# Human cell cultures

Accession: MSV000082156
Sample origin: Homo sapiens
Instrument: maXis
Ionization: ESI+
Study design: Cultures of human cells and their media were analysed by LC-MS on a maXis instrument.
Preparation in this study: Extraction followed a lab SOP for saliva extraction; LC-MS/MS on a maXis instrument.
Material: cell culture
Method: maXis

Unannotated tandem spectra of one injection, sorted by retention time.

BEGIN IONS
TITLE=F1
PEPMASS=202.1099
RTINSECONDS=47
98.026 18
124.079 14
141.935 14
160.100 14
169.953 11
174.121 4
174.139 12
177.974 18
179.982 15
183.968 15
184.102 27
202.111 100
END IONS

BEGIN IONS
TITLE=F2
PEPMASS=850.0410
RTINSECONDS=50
245.932 11
247.949 10
257.934 8
299.934 5
319.923 10
326.951 5
337.933 6
348.976 4
395.885 8
471.957 8
523.952 5
543.954 5
552.009 9
555.904 8
561.890 3
561.987 10
564.463 3
583.972 4
592.039 8
605.724 5
616.953 6
621.848 7
633.861 6
655.954 11
677.961 8
695.977 7
735.906 6
806.641 4
807.548 3
807.832 3
807.994 100
809.019 20
810.017 5
844.178 2
850.049 29
END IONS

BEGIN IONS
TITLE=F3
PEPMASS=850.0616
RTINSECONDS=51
158.023 7
220.128 11
227.938 10
228.919 6
248.923 8
275.966 10
292.939 7
298.932 11
318.926 10
319.964 10
320.912 8
422.753 7
452.936 8
524.001 10
543.943 7
543.967 8
544.943 10
597.933 11
607.261 9
619.855 12
627.943 8
635.906 8
655.963 7
675.928 11
675.972 20
676.062 10
678.057 5
732.668 6
735.694 10
804.728 13
807.981 100
808.083 13
808.989 31
809.036 16
809.975 18
810.016 10
END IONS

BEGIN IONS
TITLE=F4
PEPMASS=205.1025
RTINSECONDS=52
105.064 3
118.061 5
132.083 3
142.069 3
144.085 6
145.080 2
146.062 22
147.067 6
158.119 2
159.089 4
163.944 3
188.070 100
188.115 3
189.075 12
END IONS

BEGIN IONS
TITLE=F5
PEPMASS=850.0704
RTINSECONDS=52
212.910 6
227.924 8
246.922 9
248.920 12
318.917 9
319.937 5
329.978 4
338.937 6
388.976 7
404.812 6
430.904 6
439.962 7
473.747 4
478.804 5
500.994 4
523.949 4
543.950 6
583.969 4
635.008 5
638.725 5
655.975 5
675.974 13
676.163 2
677.988 3
695.568 2
724.199 6
807.923 6
807.990 100
809.000 14
809.722 3
810.003 5
828.853 6
END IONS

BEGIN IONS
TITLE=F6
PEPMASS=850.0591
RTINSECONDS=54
207.098 3
228.900 4
228.971 4
248.914 9
251.979 3
319.941 4
328.970 3
361.923 3
380.933 3
389.021 5
434.922 4
441.983 3
460.008 3
460.971 4
462.993 3
464.106 4
471.961 6
521.716 4
523.948 3
543.969 9
558.047 5
563.973 4
574.781 3
619.781 3
622.863 3
658.028 4
675.959 5
676.971 3
754.373 5
789.867 3
798.054 4
808.003 100
808.285 4
809.000 14
809.979 4
850.051 36
END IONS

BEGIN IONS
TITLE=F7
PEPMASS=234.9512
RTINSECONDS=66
85.049 19
101.063 52
108.957 10
113.964 38
131.980 41
133.979 17
154.989 30
193.922 27
210.937 17
211.928 58
215.959 12
229.944 100
230.946 8
234.954 11
END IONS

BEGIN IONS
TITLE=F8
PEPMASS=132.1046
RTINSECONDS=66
86.100 36
100.509 20
108.517 26
109.512 23
113.954 17
132.106 100
END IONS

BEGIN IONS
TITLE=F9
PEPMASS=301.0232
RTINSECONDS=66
186.094 19
197.114 14
221.059 100
221.890 12
222.059 33
223.057 17
245.168 4
257.125 24
271.206 13
END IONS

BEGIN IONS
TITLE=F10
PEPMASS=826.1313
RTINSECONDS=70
205.095 19
206.092 19
292.926 8
316.831 5
451.797 20
478.011 18
480.989 8
622.030 100
624.040 28
823.037 17
END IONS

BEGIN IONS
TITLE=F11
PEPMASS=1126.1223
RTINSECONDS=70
188.069 85
189.084 18
190.090 8
205.098 100
206.097 17
321.930 6
509.107 2
587.666 7
657.973 2
678.011 8
684.875 8
698.965 6
830.564 9
832.907 6
892.919 5
896.590 3
921.417 2
922.012 67
923.023 8
END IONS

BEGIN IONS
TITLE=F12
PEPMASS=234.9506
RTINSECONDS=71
113.965 100
131.978 37
154.975 9
162.073 26
177.945 30
179.107 30
193.918 39
211.930 92
213.979 16
229.939 59
231.915 20
231.953 20
END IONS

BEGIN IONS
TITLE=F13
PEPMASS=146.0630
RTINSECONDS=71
91.059 62
118.061 51
130.051 38
146.061 100
END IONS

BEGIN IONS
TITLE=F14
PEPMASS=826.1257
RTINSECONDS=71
188.073 21
205.098 26
252.976 8
289.934 7
331.945 5
353.961 8
532.908 8
560.990 11
564.938 6
597.982 4
602.993 12
621.908 4
621.940 8
622.028 100
623.023 8
822.020 7
823.017 8
END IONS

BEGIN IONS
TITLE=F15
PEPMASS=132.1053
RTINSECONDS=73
86.100 98
87.050 23
113.965 37
132.105 100
END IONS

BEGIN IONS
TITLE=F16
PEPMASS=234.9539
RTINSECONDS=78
101.064 19
113.966 100
114.105 10
114.966 13
117.968 25
125.091 16
131.981 20
154.994 30
193.923 19
211.931 34
213.968 20
229.942 42
END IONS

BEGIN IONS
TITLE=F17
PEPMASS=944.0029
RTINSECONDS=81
130.085 91
294.822 27
482.047 65
483.736 79
514.692 17
582.934 72
601.861 100
602.728 21
613.839 88
624.678 32
627.694 59
634.672 84
660.664 39
697.931 77
711.895 44
832.490 30
END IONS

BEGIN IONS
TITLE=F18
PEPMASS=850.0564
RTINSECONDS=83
227.925 5
230.888 5
243.939 5
289.873 7
292.931 5
311.842 6
319.931 11
320.931 4
324.932 6
339.937 5
391.785 6
405.917 5
409.799 5
409.932 8
411.953 6
431.952 5
451.954 5
509.819 4
523.971 6
539.830 6
543.975 7
583.972 6
616.899 4
635.962 6
638.748 7
675.993 11
677.004 6
689.685 4
693.994 8
694.559 4
744.790 5
788.429 6
808.008 100
809.003 23
809.968 5
850.046 62
END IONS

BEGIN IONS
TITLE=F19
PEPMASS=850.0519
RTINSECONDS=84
191.947 8
195.007 3
236.957 3
258.953 5
299.939 8
307.892 3
319.923 7
357.951 4
388.990 6
408.810 5
409.823 3
411.929 7
434.950 7
451.958 4
453.935 4
503.024 5
506.792 5
520.827 4
563.952 7
583.973 8
593.714 4
603.904 4
633.796 7
638.763 7
655.969 7
658.754 4
675.978 8
676.018 7
692.872 3
716.708 6
789.985 7
802.139 3
807.884 4
808.005 100
808.996 21
850.046 28
END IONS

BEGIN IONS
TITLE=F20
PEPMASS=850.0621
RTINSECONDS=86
147.078 4
217.974 5
250.915 3
282.922 4
299.925 4
324.908 2
359.950 2
373.853 3
402.930 6
431.950 3
451.937 10
507.799 3
521.939 4
543.953 4
545.942 3
563.976 6
564.974 3
587.763 3
596.398 4
620.867 2
621.708 4
636.971 3
675.954 6
676.983 5
695.995 2
807.906 3
807.995 100
809.007 18
817.421 2
END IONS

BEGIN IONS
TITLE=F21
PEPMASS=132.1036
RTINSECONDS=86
86.098 31
132.100 100
END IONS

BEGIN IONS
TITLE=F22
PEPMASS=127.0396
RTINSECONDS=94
109.031 21
127.040 100
END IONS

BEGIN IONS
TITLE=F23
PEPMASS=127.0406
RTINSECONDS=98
126.076 17
126.099 21
127.040 100
127.072 13
END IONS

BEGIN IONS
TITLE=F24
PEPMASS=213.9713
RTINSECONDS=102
137.122 25
148.949 19
157.104 24
169.090 27
172.943 21
177.942 15
186.216 19
195.108 20
195.957 65
198.185 29
208.958 33
213.969 100
END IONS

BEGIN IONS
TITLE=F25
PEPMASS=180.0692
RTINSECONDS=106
105.035 44
106.036 20
112.954 5
133.062 14
152.117 19
161.966 17
180.069 100
END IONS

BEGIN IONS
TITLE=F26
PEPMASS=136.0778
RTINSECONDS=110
118.066 16
136.078 100
END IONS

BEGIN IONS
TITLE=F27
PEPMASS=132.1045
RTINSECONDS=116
86.097 56
113.962 14
132.102 100
END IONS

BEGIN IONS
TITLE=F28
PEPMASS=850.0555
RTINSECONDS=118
199.112 7
238.000 5
243.940 5
306.885 6
316.924 4
319.939 3
339.924 6
387.818 3
389.797 5
400.980 5
411.937 3
413.932 5
446.789 4
451.951 5
454.975 4
471.937 3
478.329 3
485.113 3
519.847 2
523.936 3
583.977 2
584.972 5
616.039 4
644.011 3
655.998 5
656.986 5
675.991 12
695.986 6
807.998 100
809.020 15
825.180 2
850.055 43
END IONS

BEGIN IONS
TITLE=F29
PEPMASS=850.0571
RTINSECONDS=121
248.967 3
258.963 5
262.902 5
293.814 3
298.935 4
324.912 4
325.977 4
332.961 4
357.949 5
382.839 3
392.807 3
403.957 3
427.946 3
437.742 3
449.957 3
451.953 6
471.942 2
515.966 2
552.016 3
561.989 3
563.975 3
564.968 3
574.661 3
615.621 4
615.907 4
622.016 3
624.719 2
655.998 7
675.970 6
679.479 3
683.668 3
694.027 6
695.984 4
808.005 100
809.000 23
850.051 37
END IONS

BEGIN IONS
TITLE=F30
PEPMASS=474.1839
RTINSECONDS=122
133.068 7
139.047 8
142.935 7
166.072 7
196.087 6
208.079 11
299.127 13
300.982 7
327.120 100
328.124 30
346.132 8
378.035 11
456.197 10
END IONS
